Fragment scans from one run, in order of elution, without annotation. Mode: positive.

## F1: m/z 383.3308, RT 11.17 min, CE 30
m/z | 57.6143 | 76.9203 | 377.5306 | 383.3317
intensity | 159 | 228 | 180 | 1000

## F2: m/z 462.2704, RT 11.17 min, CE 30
m/z | 99.0328 | 169.8373 | 291.8402 | 320.0844 | 341.7376 | 366.7954 | 386.0083 | 389.3812
intensity | 830 | 784 | 845 | 875 | 1000 | 924 | 979 | 830

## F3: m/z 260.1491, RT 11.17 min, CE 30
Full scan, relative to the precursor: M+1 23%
m/z | 85.0729 | 89.9180 | 99.9559 | 178.1344
intensity | 976 | 880 | 1000 | 799

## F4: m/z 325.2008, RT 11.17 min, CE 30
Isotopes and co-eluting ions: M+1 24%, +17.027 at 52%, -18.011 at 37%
m/z | 54.9546 | 65.6510 | 71.0937 | 177.7924 | 267.6833
intensity | 879 | 854 | 789 | 885 | 1000

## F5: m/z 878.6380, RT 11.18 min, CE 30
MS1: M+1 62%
m/z | 184.0428 | 184.0731 | 526.0198 | 820.5834
intensity | 16 | 1000 | 11 | 50

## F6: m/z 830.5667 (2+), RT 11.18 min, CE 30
m/z | 184.0736 | 466.4125 | 625.5298 | 635.4945 | 647.5009 | 648.5056 | 659.5106 | 771.4893 | 783.4999 | 830.5663 | 1212.3683
intensity | 242 | 69 | 98 | 72 | 1000 | 96 | 84 | 369 | 77 | 312 | 58

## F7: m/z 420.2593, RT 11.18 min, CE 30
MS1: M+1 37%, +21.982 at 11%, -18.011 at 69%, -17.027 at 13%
m/z | 255.9481 | 399.0690
intensity | 1000 | 790

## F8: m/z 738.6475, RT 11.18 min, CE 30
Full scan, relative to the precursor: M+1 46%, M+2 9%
m/z | 106.0513 | 171.8911 | 184.0525 | 184.0732
intensity | 28 | 27 | 50 | 1000

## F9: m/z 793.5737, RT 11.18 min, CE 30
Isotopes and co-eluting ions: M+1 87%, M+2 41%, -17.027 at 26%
m/z | 86.0958 | 146.9820 | 184.0736 | 332.0140 | 577.5185 | 578.5233 | 610.4940
intensity | 147 | 352 | 1000 | 126 | 664 | 159 | 219

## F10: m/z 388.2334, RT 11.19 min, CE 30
m/z | 55.9063 | 88.1120 | 102.1290 | 229.0610
intensity | 380 | 1000 | 489 | 436

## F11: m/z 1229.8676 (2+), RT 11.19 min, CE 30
m/z | 184.0733 | 293.1939 | 293.3869 | 628.3252 | 742.7346 | 820.6288 | 2265.0132 | 2384.2498
intensity | 1000 | 418 | 425 | 458 | 402 | 398 | 435 | 451

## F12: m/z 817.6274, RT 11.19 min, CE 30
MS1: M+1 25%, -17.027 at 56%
m/z | 86.0963 | 95.0856 | 146.9816 | 184.0731 | 185.0764 | 445.1951 | 613.5186 | 635.5013 | 759.4891
intensity | 272 | 33 | 849 | 619 | 50 | 35 | 222 | 1000 | 418

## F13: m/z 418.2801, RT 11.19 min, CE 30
m/z | 66.3344 | 74.0965 | 74.4887 | 85.6464 | 94.1990 | 240.9261 | 270.4231 | 322.5206 | 369.7213
intensity | 791 | 1000 | 761 | 720 | 761 | 682 | 678 | 722 | 844

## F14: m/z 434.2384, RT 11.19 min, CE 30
m/z | 78.0243 | 88.1117 | 107.8912 | 170.8785 | 242.9228 | 347.7734
intensity | 964 | 1000 | 777 | 762 | 958 | 890

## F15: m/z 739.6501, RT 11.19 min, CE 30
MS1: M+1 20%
m/z | 79.8880 | 180.1735 | 184.0730 | 185.0780 | 242.0184 | 556.5074 | 599.5046
intensity | 70 | 96 | 1000 | 110 | 75 | 71 | 321

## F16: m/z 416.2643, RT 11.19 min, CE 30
m/z | 64.0622 | 127.9101 | 131.5883 | 333.0402 | 398.5325
intensity | 1000 | 982 | 873 | 914 | 891

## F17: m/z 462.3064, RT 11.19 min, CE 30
m/z | 53.3248 | 59.0868 | 64.1942 | 100.6594 | 429.0822
intensity | 837 | 909 | 1000 | 832 | 892

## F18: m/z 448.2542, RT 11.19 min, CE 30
m/z | 67.9529 | 88.1119 | 286.2062 | 354.7677
intensity | 321 | 1000 | 307 | 313

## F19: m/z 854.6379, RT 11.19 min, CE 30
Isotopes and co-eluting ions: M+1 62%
m/z | 109.9294 | 146.9816 | 151.1830 | 184.0733 | 185.0775 | 247.9081 | 558.5312 | 673.5201 | 776.2443
intensity | 81 | 207 | 88 | 1000 | 241 | 81 | 81 | 188 | 76

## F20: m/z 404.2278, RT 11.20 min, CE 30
m/z | 59.9817 | 69.1305 | 81.4770 | 88.1119 | 95.3720 | 169.0862 | 169.6480
intensity | 486 | 474 | 505 | 1000 | 465 | 616 | 566

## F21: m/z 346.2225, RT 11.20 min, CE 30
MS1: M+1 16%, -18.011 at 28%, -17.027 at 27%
m/z | 51.0152 | 51.0487 | 55.0425 | 62.0639 | 96.8832 | 97.0645 | 100.0112 | 102.9988 | 106.0324 | 107.1259 | 139.9681 | 163.0924 | 207.2236 | 226.0123 | 233.8400 | 267.1888 | 319.1939 | 325.1436
intensity | 774 | 749 | 891 | 809 | 996 | 846 | 881 | 745 | 751 | 740 | 734 | 1000 | 760 | 768 | 788 | 819 | 800 | 736

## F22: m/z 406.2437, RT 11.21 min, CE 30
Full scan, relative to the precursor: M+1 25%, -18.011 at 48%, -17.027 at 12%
m/z | 88.1130 | 99.9639 | 184.0040 | 186.0915 | 251.0374 | 291.7239 | 309.3589
intensity | 910 | 890 | 846 | 950 | 1000 | 868 | 832

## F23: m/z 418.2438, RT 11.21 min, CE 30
m/z | 59.4967 | 84.4723 | 87.6594 | 88.1117 | 88.8543 | 105.4684 | 157.6111 | 174.3705 | 179.1347 | 228.9813
intensity | 748 | 674 | 659 | 786 | 734 | 1000 | 710 | 703 | 648 | 721

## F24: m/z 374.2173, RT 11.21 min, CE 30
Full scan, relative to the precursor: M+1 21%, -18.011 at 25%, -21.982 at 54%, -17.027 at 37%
m/z | 63.6053 | 88.1122 | 126.8646
intensity | 963 | 1000 | 785

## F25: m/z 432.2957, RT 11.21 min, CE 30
m/z | 88.1120 | 94.9165 | 102.1279 | 129.9904 | 255.9556 | 283.1378 | 410.2509
intensity | 1000 | 451 | 449 | 459 | 382 | 415 | 459

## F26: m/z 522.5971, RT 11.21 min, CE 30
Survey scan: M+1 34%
m/z | 71.7530 | 98.3463 | 385.7722 | 522.5955
intensity | 58 | 68 | 65 | 1000

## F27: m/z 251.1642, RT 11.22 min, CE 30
m/z | 59.1452 | 97.4453 | 124.7962 | 237.1822
intensity | 901 | 1000 | 910 | 840

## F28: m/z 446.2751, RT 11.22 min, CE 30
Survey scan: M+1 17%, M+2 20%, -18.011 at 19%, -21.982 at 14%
m/z | 60.9450 | 77.1115 | 110.0246 | 196.1613 | 235.0315 | 437.0217
intensity | 799 | 698 | 1000 | 797 | 902 | 775

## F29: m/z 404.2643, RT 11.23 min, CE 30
m/z | 51.9945 | 74.3178 | 88.1120 | 95.0846 | 137.3026
intensity | 531 | 593 | 1000 | 567 | 605

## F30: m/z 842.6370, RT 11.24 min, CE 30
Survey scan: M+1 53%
m/z | 113.1087 | 146.9817 | 184.0732 | 257.2160 | 295.2543 | 313.0306 | 353.3080 | 362.8349 | 483.0469 | 487.2226 | 637.5144 | 659.5006 | 659.6392 | 660.5026 | 783.4884 | 784.5870
intensity | 23 | 294 | 1000 | 25 | 21 | 22 | 29 | 26 | 21 | 29 | 59 | 601 | 31 | 111 | 123 | 48

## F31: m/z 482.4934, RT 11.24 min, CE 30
m/z | 89.0597 | 133.0858 | 147.8819 | 238.7596 | 283.1746 | 363.0780 | 470.7358 | 482.4926
intensity | 1000 | 918 | 286 | 273 | 497 | 268 | 286 | 975

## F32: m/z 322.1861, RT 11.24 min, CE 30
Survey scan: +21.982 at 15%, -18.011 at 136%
m/z | 68.4095 | 75.2144 | 76.5993 | 77.1195 | 187.0454 | 240.5419 | 245.4942 | 247.4721
intensity | 815 | 869 | 1000 | 957 | 884 | 810 | 903 | 848

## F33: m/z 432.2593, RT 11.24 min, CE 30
m/z | 54.5424 | 88.1121 | 149.0063 | 150.9065
intensity | 475 | 1000 | 525 | 486

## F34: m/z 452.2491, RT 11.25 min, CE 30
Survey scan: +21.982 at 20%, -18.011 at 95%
m/z | 66.2157 | 67.3834 | 79.1921
intensity | 993 | 946 | 1000

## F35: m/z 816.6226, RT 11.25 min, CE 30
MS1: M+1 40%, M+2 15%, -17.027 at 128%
m/z | 86.0965 | 119.2308 | 128.4990 | 171.4480 | 184.0732 | 758.5715
intensity | 21 | 23 | 21 | 19 | 1000 | 70

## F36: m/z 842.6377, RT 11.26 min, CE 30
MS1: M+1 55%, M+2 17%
m/z | 146.9814 | 184.0731 | 185.0771 | 261.0662 | 660.5058 | 784.5017 | 785.5983
intensity | 140 | 1000 | 83 | 29 | 152 | 57 | 47

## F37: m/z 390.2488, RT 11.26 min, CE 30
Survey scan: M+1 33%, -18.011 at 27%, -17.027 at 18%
m/z | 57.9710 | 58.9041 | 88.1119 | 149.0237 | 167.0352
intensity | 133 | 148 | 167 | 1000 | 149

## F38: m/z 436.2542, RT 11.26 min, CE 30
m/z | 78.9908 | 149.0235 | 194.1868 | 218.9924
intensity | 749 | 1000 | 677 | 809

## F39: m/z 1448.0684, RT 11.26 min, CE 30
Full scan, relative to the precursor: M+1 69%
m/z | 184.0733 | 444.3160 | 758.5721
intensity | 1000 | 43 | 70

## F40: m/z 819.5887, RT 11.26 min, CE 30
m/z | 86.0964 | 124.9998 | 146.9816 | 184.0732 | 603.5307 | 614.5280 | 635.5001 | 636.5050 | 760.4942
intensity | 61 | 26 | 110 | 1000 | 28 | 25 | 19 | 104 | 45

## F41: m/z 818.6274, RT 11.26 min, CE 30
m/z | 86.0963 | 93.0703 | 109.1017 | 121.1010 | 146.9816 | 163.1497 | 184.0732 | 185.0769 | 186.0794 | 491.2540 | 603.5341 | 613.5170 | 614.5231 | 635.5013 | 636.5038 | 737.1089 | 759.4936 | 760.4890
intensity | 222 | 21 | 24 | 25 | 977 | 19 | 230 | 25 | 23 | 49 | 66 | 258 | 40 | 1000 | 152 | 18 | 400 | 79

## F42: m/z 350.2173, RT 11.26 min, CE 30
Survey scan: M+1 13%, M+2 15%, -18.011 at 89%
m/z | 58.8938 | 72.0260 | 241.2771 | 320.1906
intensity | 965 | 916 | 939 | 1000

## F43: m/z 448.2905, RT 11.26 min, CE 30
m/z | 88.1119 | 154.8100 | 177.8820 | 274.0690 | 276.7729 | 345.9520
intensity | 1000 | 728 | 849 | 673 | 714 | 745

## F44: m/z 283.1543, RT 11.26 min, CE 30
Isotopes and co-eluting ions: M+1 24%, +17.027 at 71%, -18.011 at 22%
m/z | 63.1423 | 180.2886
intensity | 960 | 1000

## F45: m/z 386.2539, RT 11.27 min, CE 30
m/z | 60.8737 | 88.1126 | 93.6416 | 109.0640 | 128.9786
intensity | 682 | 1000 | 627 | 648 | 609

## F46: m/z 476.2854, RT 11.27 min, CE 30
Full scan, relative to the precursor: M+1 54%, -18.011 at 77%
m/z | 52.8178 | 61.0926 | 65.5685 | 71.7543 | 107.3658
intensity | 963 | 887 | 866 | 1000 | 879

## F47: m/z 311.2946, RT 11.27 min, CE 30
m/z | 73.1774 | 84.2957 | 86.3838 | 95.9747 | 112.7971 | 137.2363 | 147.4272
intensity | 874 | 876 | 878 | 963 | 811 | 1000 | 878

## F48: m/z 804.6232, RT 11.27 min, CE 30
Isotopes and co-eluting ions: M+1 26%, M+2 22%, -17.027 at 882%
m/z | 111.0306 | 184.0732 | 551.8282 | 616.3291 | 746.5674
intensity | 80 | 1000 | 93 | 75 | 91

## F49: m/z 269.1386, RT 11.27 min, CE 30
m/z | 97.8881 | 100.9552 | 130.9579 | 177.1653
intensity | 903 | 889 | 794 | 1000

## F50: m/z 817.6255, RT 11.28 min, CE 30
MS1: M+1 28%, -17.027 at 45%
m/z | 86.0963 | 146.9819 | 184.0731 | 185.0764 | 613.5189 | 635.5011 | 759.4960
intensity | 183 | 513 | 1000 | 76 | 121 | 585 | 229

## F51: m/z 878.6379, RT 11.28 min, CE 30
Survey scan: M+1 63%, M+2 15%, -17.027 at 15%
m/z | 153.5036 | 161.5162 | 161.5402 | 171.9419 | 184.0732 | 196.5286 | 211.1281
intensity | 96 | 107 | 94 | 98 | 1000 | 108 | 108

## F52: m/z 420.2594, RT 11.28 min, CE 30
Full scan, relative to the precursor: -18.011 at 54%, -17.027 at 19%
m/z | 66.0962 | 91.4506 | 143.6650 | 333.1348
intensity | 826 | 943 | 1000 | 972

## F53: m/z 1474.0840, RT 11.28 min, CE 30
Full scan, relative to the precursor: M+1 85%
m/z | 184.0732 | 185.0769 | 545.2084 | 784.5867 | 785.5900 | 919.3199
intensity | 1000 | 59 | 14 | 51 | 45 | 16

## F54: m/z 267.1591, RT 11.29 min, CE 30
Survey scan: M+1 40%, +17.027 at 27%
m/z | 57.3091 | 74.5997 | 139.1530 | 169.0850
intensity | 857 | 1000 | 905 | 998

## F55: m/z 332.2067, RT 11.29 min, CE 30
m/z | 69.0161 | 121.6615 | 152.9671 | 201.2708
intensity | 865 | 840 | 1000 | 911

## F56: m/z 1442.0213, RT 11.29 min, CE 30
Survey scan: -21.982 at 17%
m/z | 184.0735 | 300.0871 | 327.2892 | 549.4866 | 611.5034 | 612.5117 | 748.0565 | 1154.5289
intensity | 187 | 84 | 330 | 1000 | 876 | 101 | 94 | 108

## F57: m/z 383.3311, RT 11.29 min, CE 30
m/z | 81.0701 | 139.8870 | 161.8681 | 162.9623 | 181.0115 | 383.3307
intensity | 169 | 182 | 184 | 176 | 172 | 1000

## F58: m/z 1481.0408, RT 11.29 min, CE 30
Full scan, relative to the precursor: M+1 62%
m/z | 184.0737 | 185.0773 | 198.0080 | 199.0253 | 327.2889 | 340.3680 | 508.7710 | 587.5035 | 588.5087 | 611.5052 | 612.5055 | 760.4877
intensity | 1000 | 141 | 120 | 120 | 165 | 114 | 128 | 653 | 359 | 356 | 243 | 123

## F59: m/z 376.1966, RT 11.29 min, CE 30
m/z | 51.9319 | 64.9866 | 74.0961 | 76.9458 | 87.9843 | 91.9490 | 106.1337 | 106.9706 | 151.0930 | 162.1442 | 168.9852 | 185.0687 | 202.8914 | 208.9945 | 283.9124 | 299.8712 | 316.9072 | 374.0007
intensity | 808 | 934 | 886 | 880 | 788 | 764 | 804 | 857 | 930 | 891 | 787 | 763 | 1000 | 755 | 795 | 966 | 789 | 808

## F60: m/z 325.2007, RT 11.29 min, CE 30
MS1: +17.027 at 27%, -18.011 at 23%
m/z | 106.1133 | 181.8663 | 216.2727 | 314.8137
intensity | 815 | 1000 | 931 | 885

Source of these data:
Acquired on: Thermo Orbitrap ID-X Tribrid
Run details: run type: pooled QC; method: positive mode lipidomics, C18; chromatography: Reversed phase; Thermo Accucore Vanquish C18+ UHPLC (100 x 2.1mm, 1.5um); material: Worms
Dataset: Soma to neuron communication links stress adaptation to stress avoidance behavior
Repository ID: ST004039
